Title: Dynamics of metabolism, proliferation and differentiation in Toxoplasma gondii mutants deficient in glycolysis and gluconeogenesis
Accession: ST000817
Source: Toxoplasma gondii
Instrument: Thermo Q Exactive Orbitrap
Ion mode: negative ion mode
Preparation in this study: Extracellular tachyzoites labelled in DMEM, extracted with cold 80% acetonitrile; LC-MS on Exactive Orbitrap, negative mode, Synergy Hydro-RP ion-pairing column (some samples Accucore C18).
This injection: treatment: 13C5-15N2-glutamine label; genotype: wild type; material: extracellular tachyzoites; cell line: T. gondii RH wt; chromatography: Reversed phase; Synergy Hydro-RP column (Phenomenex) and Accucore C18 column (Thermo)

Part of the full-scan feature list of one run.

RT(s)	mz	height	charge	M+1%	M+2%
47	145.050	9.8e4	1	5	-
47	117.055	8.4e4	-	-	-
48	121.028	1.4e5	1	12	-
48	131.070	1.3e5	-	-	-
48	122.024	1.5e5	-	-	-
48	137.023	1.3e5	-	-	-
49	146.960	7.7e4	-	-	-
49	152.978	5.4e4	-	-	-
51	116.927	1.1e5	-	-	-
51	131.070	1.3e5	-	-	-
51	146.960	8.5e4	-	-	-
52	126.904	1.3e5	-	-	-
53	131.070	1.2e5	-	-	-
54	215.009	6.4e4	1	14	-
55	146.960	7.5e4	-	-	-
55	132.867	1.3e5	-	-	-
57	122.024	1.4e5	-	-	-
57	131.070	1.3e5	-	-	-
57	132.867	1.3e5	-	-	-
58	137.023	1.3e5	-	-	-
59	137.023	1.3e5	-	-	-
59	152.978	5.6e4	-	-	-
61	126.904	1.3e5	-	-	-
61	146.960	7.7e4	-	-	-
62	131.070	1.4e5	-	-	-
62	152.978	5.7e4	-	-	-
64	116.927	1.0e5	-	-	-
68	126.904	1.3e5	-	-	-
68	122.024	1.4e5	-	-	-
68	158.846	9.8e4	-	-	-
68	146.960	8.1e4	-	-	-
69	152.978	4.9e4	-	-	-
69	150.982	5.2e4	-	-	-
69	131.070	1.5e5	-	-	-
72	132.867	1.2e5	-	-	-
72	137.023	1.2e5	-	-	-
75	146.960	8.2e4	-	-	-
75	132.867	1.2e5	-	-	-
76	236.930	3.8e4	-	-	-
77	146.960	9.0e4	-	-	-
79	117.055	1.0e5	-	-	-
79	189.857	4.2e4	-	-	-
80	158.846	2.7e5	-	-	-
80	132.867	2.6e5	-	-	-
80	166.832	1.2e5	-	-	-
80	161.842	1.0e5	-	-	-
80	155.873	9.0e4	-	-	-
80	185.845	4.6e4	-	-	-
80	306.938	9.1e4	-	-	-
81	229.874	1.2e5	-	-	-
81	223.839	3.8e4	-	-	-
81	269.845	3.7e4	-	-	-
81	163.846	9.3e4	-	-	-
81	310.858	5.2e4	-	-	-
81	161.849	9.9e4	-	-	-
81	203.844	4.2e4	-	-	-
81	165.843	3.9e4	-	-	-
81	268.879	3.5e4	-	-	-
82	209.833	2.1e5	-	-	-
82	275.906	2.0e5	-	-	-
82	122.893	1.4e5	-	-	-
82	291.884	7.8e4	-	-	-
82	252.901	7.3e4	-	-	-
82	177.844	6.2e4	-	-	-
82	254.898	6.0e4	-	-	-
82	127.869	5.2e4	-	-	-
82	213.873	4.4e4	-	-	-
82	277.877	3.8e4	-	-	-
82	292.958	3.6e4	-	-	-
82	157.862	2.1e5	-	-	-
82	172.867	1.7e5	-	-	-
82	365.884	1.7e5	-	-	-
82	137.023	1.4e5	-	-	-
82	159.859	1.4e5	-	-	-
82	187.873	1.1e5	-	-	-
82	149.949	1.1e5	-	-	-
82	219.862	8.4e4	-	-	-
82	179.841	6.1e4	-	-	-
82	127.075	5.6e4	-	-	-
82	231.871	5.6e4	-	-	-
82	152.943	4.3e4	-	-	-
82	198.922	4.0e4	-	-	-
82	280.941	4.0e4	-	-	-
82	126.880	2.6e5	-	-	-
82	121.028	1.5e5	-	-	-
82	125.872	9.3e4	-	-	-
82	189.870	8.7e4	-	-	-
82	149.023	8.3e4	-	-	-
82	395.887	7.0e4	-	-	-
82	272.899	6.1e4	-	-	-
82	498.179	5.5e4	-	-	-
82	330.877	4.5e4	-	-	-
82	320.886	2.8e5	-	-	-
82	120.954	1.3e5	-	-	-
82	141.867	7.5e4	-	-	-
82	508.868	6.7e4	-	-	-
82	281.906	6.3e4	-	-	-
82	164.934	5.3e4	-	-	-
82	165.930	5.0e4	-	-	-
82	349.009	4.7e4	-	-	-
83	522.847	1.8e5	-	-	-
83	777.815	1.6e5	-	-	-
83	322.941	9.0e4	-	-	-
83	177.951	6.9e4	-	-	-
83	764.797	6.2e4	-	-	-
83	396.882	5.5e4	-	-	-
83	197.902	2.2e5	-	-	-
83	296.883	2.1e5	-	-	-
83	410.863	1.9e5	1	16	32
83	306.910	1.8e5	-	-	-
83	488.903	1.7e5	-	-	-
83	279.908	1.6e5	-	-	-
83	176.825	1.6e5	-	-	-
83	405.864	1.4e5	-	-	-
83	128.877	1.3e5	-	-	-
83	604.882	1.2e5	1	31	-
83	423.889	8.7e4	-	-	-
83	551.854	8.6e4	-	-	-
83	199.899	8.1e4	-	-	-
83	376.919	7.8e4	-	-	-
83	906.771	7.5e4	-	-	-
83	123.901	6.7e4	-	-	-
83	810.769	6.5e4	-	-	-
83	421.842	6.4e4	-	-	-
83	668.784	6.3e4	-	-	-
83	444.858	6.0e4	-	-	-
83	665.834	3.5e4	-	-	-
83	392.887	3.7e5	1	36	62
83	118.965	3.5e5	-	-	-
83	274.963	3.1e5	-	-	-
83	504.880	3.0e5	1	37	45
83	227.894	2.3e5	-	-	-
83	538.824	2.0e5	-	-	-
83	562.868	1.7e5	-	-	-
83	266.925	1.6e5	-	-	-
83	448.888	1.5e5	-	-	-
83	442.861	1.3e5	-	-	-
83	450.845	1.3e5	-	-	-
83	520.892	1.3e5	-	-	-
83	652.810	1.2e5	-	-	-
83	472.925	1.2e5	-	-	-
83	520.857	1.2e5	-	-	-
83	524.844	1.1e5	-	-	-
83	540.821	9.8e4	-	-	-
83	489.904	9.1e4	-	-	-
83	378.908	8.3e4	-	-	-
83	762.835	8.1e4	-	-	-
83	294.927	8.0e4	-	-	-
83	750.816	7.8e4	-	-	-
83	307.910	7.6e4	-	-	-
83	666.827	7.6e4	-	-	-
83	922.749	7.0e4	-	-	-
83	796.784	6.8e4	-	-	-
83	535.822	6.7e4	-	-	-
83	824.746	6.7e4	-	-	-
83	748.818	6.5e4	-	-	-
83	519.845	6.4e4	-	-	-
83	260.942	6.2e4	-	-	-
83	159.034	5.8e4	-	-	-
83	156.929	3.8e4	-	-	-
84	694.788	3.2e5	1	10	-
84	776.814	3.1e5	-	-	-
84	432.910	2.5e5	-	-	-
84	500.920	2.0e5	-	-	-
84	536.868	2.0e5	-	-	-
84	136.931	1.6e5	-	-	-
84	602.883	1.5e5	-	-	-
84	650.815	1.4e5	-	-	-
84	138.870	1.4e5	-	-	-
84	490.900	1.3e5	-	-	-
84	424.843	1.2e5	-	-	-
84	116.927	1.0e5	-	-	-
84	761.837	9.1e4	-	-	-
84	422.887	3.7e5	-	-	-
84	808.769	2.7e5	-	-	-
84	646.856	2.5e5	1	51	58
84	312.903	2.4e5	-	-	-
84	438.865	2.4e5	-	-	-
84	406.910	2.3e5	-	-	-
84	416.933	2.0e5	1	20	-
84	552.845	1.9e5	-	-	-
84	188.971	1.8e5	-	-	-
84	778.812	1.6e5	-	-	-
84	501.921	1.6e5	-	-	-
84	762.933	1.6e5	-	-	-
84	546.891	1.5e5	1	20	-
84	949.292	1.2e5	-	-	-
84	630.878	1.1e5	-	-	-
84	603.885	1.1e5	-	-	-
84	376.910	1.0e5	-	-	-
84	218.982	1.0e5	-	-	-
84	778.910	1.0e5	-	-	-
84	189.007	8.2e4	-	-	-
84	305.909	4.6e4	-	-	-
84	530.914	3.7e4	-	-	-
84	426.884	3.7e4	-	-	-
84	682.805	3.6e4	-	-	-
84	648.952	3.9e5	1	25	-
84	182.858	1.9e5	-	-	-
84	318.930	1.5e5	-	-	-
84	128.034	1.5e5	-	-	-
84	664.931	1.3e5	-	-	-
84	127.039	1.3e5	-	-	-
84	328.881	1.2e5	-	-	-
84	746.955	1.0e5	-	-	-
84	588.846	8.4e4	-	-	-
84	892.891	8.4e4	-	-	-
84	314.900	7.1e4	-	-	-
84	488.040	7.0e4	-	-	-
84	154.932	6.4e4	-	-	-
84	746.799	3.3e5	-	-	-
84	302.952	2.8e5	-	-	-
84	140.867	1.3e5	-	-	-
84	182.945	1.2e5	-	-	-
84	145.086	1.2e5	-	-	-
84	103.039	9.1e4	-	-	-
85	180.861	3.9e5	-	-	-
85	275.056	3.7e5	-	-	-
85	276.954	3.4e5	-	-	-
85	454.927	3.3e5	1	45	45
85	417.043	3.3e5	-	-	-
85	730.821	3.0e5	1	45	-
85	346.895	2.7e5	-	-	-
85	556.890	2.6e5	-	-	-
85	584.885	2.4e5	-	-	-
85	616.996	2.4e5	1	47	-
85	572.868	2.3e5	-	-	-
85	138.868	2.1e5	-	-	-
85	286.975	1.9e5	-	-	-
85	476.853	1.7e5	-	-	-
85	401.065	1.6e5	-	-	-
85	714.843	1.6e5	-	-	-
85	144.903	1.5e5	-	-	-
85	360.917	1.4e5	-	-	-
85	798.809	1.4e5	-	-	-
85	586.884	1.4e5	-	-	-
85	426.932	1.3e5	-	-	-
85	115.988	1.2e5	-	-	-
85	398.001	1.2e5	-	-	-
85	490.875	1.1e5	-	-	-
85	150.953	1.1e5	-	-	-
85	762.775	9.6e4	-	-	-
85	292.938	8.4e4	-	-	-
85	620.834	5.8e4	-	-	-
85	716.939	3.4e5	-	-	-
85	700.965	3.3e5	1	40	-
85	522.914	2.8e5	1	46	36
85	752.815	2.7e5	-	-	-
85	602.960	2.6e5	-	-	-
85	700.805	2.4e5	-	-	-
85	814.786	2.3e5	-	-	-
85	152.978	2.2e5	-	-	-
85	465.053	1.8e5	-	-	-
85	564.981	1.7e5	-	-	-
85	451.002	1.7e5	-	-	-
85	768.792	1.6e5	-	-	-
85	376.895	1.5e5	-	-	-
85	261.076	1.4e5	-	-	-
85	830.921	1.3e5	-	-	-
85	150.982	1.2e5	-	-	-
85	460.876	1.0e5	-	-	-
85	481.030	8.9e4	-	-	-
85	506.852	5.0e4	-	-	-
85	736.837	2.6e5	1	38	-
85	485.031	2.6e5	-	-	-
85	670.947	2.3e5	-	-	-
85	738.935	1.9e5	-	-	-
85	126.904	1.9e5	-	-	-
85	284.020	1.9e5	-	-	-
85	590.903	1.7e5	-	-	-
85	684.983	1.6e5	-	-	-
85	852.914	1.5e5	-	-	-
85	222.037	1.4e5	-	-	-
85	102.988	1.4e5	-	-	-
85	720.860	1.1e5	-	-	-
85	371.050	3.8e5	-	-	-
85	758.832	3.7e5	-	-	-
85	608.977	3.2e5	-	-	-
85	706.822	3.2e5	-	-	-
85	263.097	3.0e5	-	-	-
85	768.953	3.0e5	-	-	-
85	540.990	2.9e5	-	-	-
85	676.964	2.2e5	-	-	-
85	553.019	1.9e5	-	-	-
85	820.803	1.9e5	-	-	-
85	639.995	1.7e5	-	-	-
85	497.008	1.6e5	-	-	-
85	621.008	1.5e5	-	-	-
85	115.920	1.4e5	-	-	-
85	198.922	5.3e4	-	-	-
86	343.044	3.6e5	-	-	-
86	439.038	3.6e5	-	-	-
86	660.988	3.6e5	-	-	-
86	728.976	3.1e5	-	-	-
86	722.957	2.9e5	-	-	-
86	836.940	2.7e5	-	-	-
86	790.944	2.4e5	-	-	-
86	744.951	2.3e5	-	-	-
86	742.854	2.3e5	-	-	-
86	774.809	2.3e5	-	-	-
86	246.936	2.1e5	-	-	-
86	752.974	2.1e5	-	-	-
86	826.819	2.1e5	-	-	-
86	122.024	1.7e5	-	-	-
86	491.048	1.7e5	-	-	-
86	676.866	1.3e5	-	-	-
86	336.029	1.2e5	-	-	-
86	314.924	1.1e5	-	-	-
86	463.041	3.7e5	-	-	-
86	395.054	3.6e5	-	-	-
86	423.060	3.2e5	-	-	-
86	599.016	2.8e5	-	-	-
86	462.880	2.7e5	-	-	-
86	531.029	2.6e5	-	-	-
86	507.025	2.3e5	-	-	-
86	643.000	2.0e5	-	-	-
86	848.814	1.9e5	-	-	-
86	575.012	1.8e5	-	-	-
86	667.004	1.8e5	-	-	-
86	904.929	1.8e5	-	-	-
86	858.932	1.7e5	-	-	-
86	812.939	1.5e5	-	-	-
86	739.096	1.5e5	-	-	-
86	832.838	1.4e5	-	-	-
86	880.925	1.4e5	-	-	-
86	559.035	1.4e5	-	-	-
86	352.008	1.4e5	-	-	-
86	611.153	1.1e5	-	-	-
86	456.863	1.1e5	-	-	-
86	565.048	9.9e4	-	-	-
86	780.826	3.2e5	-	-	-
86	682.980	2.7e5	-	-	-
86	598.855	2.3e5	-	-	-
86	764.849	2.2e5	-	-	-
86	820.962	2.0e5	-	-	-
86	818.955	1.8e5	-	-	-
86	680.884	1.7e5	-	-	-
86	888.953	1.5e5	-	-	-
86	445.054	3.5e5	-	-	-
86	786.843	3.3e5	-	-	-
86	702.879	2.4e5	-	-	-
86	290.037	2.2e5	-	-	-
86	581.030	2.1e5	-	-	-
86	826.984	2.1e5	-	-	-
86	978.936	2.0e5	-	-	-
86	831.093	1.9e5	-	-	-
86	627.130	1.8e5	-	-	-
86	854.830	1.7e5	-	-	-
86	734.991	1.6e5	-	-	-
86	358.025	1.6e5	-	-	-
86	695.118	1.5e5	-	-	-
86	770.867	1.5e5	-	-	-
86	300.910	1.1e5	-	-	-
86	671.112	1.1e5	-	-	-
87	536.885	3.9e5	-	-	-
87	614.993	3.9e5	-	-	-
87	691.010	3.7e5	-	-	-
87	333.059	3.7e5	-	-	-
87	848.979	3.5e5	-	-	-
87	758.998	3.5e5	-	-	-
87	488.050	3.5e5	-	-	-
87	910.948	3.4e5	-	-	-
87	604.873	3.3e5	-	-	-
87	289.033	3.1e5	-	-	-
87	530.868	3.0e5	-	-	-
87	447.910	2.9e5	-	-	-
87	394.892	2.9e5	-	-	-
87	264.934	2.6e5	-	-	-
87	724.873	2.6e5	-	-	-
87	489.045	2.5e5	-	-	-
87	905.098	2.4e5	-	-	-
87	796.964	2.4e5	-	-	-
87	916.966	2.2e5	-	-	-
87	763.104	2.2e5	-	-	-
87	501.173	2.2e5	-	-	-
87	232.922	2.1e5	-	-	-
87	513.042	2.1e5	-	-	-
87	864.951	1.9e5	-	-	-
87	666.842	1.7e5	-	-	-
87	569.161	1.5e5	-	-	-
87	562.981	1.4e5	-	-	-
87	488.887	4.0e5	-	-	-
87	628.971	3.9e5	-	-	-
87	492.996	3.8e5	-	-	-
87	640.840	3.8e5	-	-	-
87	646.857	3.8e5	-	-	-
87	770.964	3.7e5	-	-	-
87	322.904	3.6e5	-	-	-
87	837.109	3.1e5	-	-	-
87	424.023	3.0e5	-	-	-
87	390.902	2.8e5	-	-	-
87	764.946	2.7e5	-	-	-
87	628.057	2.6e5	-	-	-
87	328.986	2.4e5	-	-	-
87	708.827	2.1e5	-	-	-
87	714.843	2.0e5	-	-	-
87	772.960	2.0e5	-	-	-
87	368.036	1.8e5	-	-	-
87	390.891	1.4e5	-	-	-
87	470.016	1.4e5	-	-	-
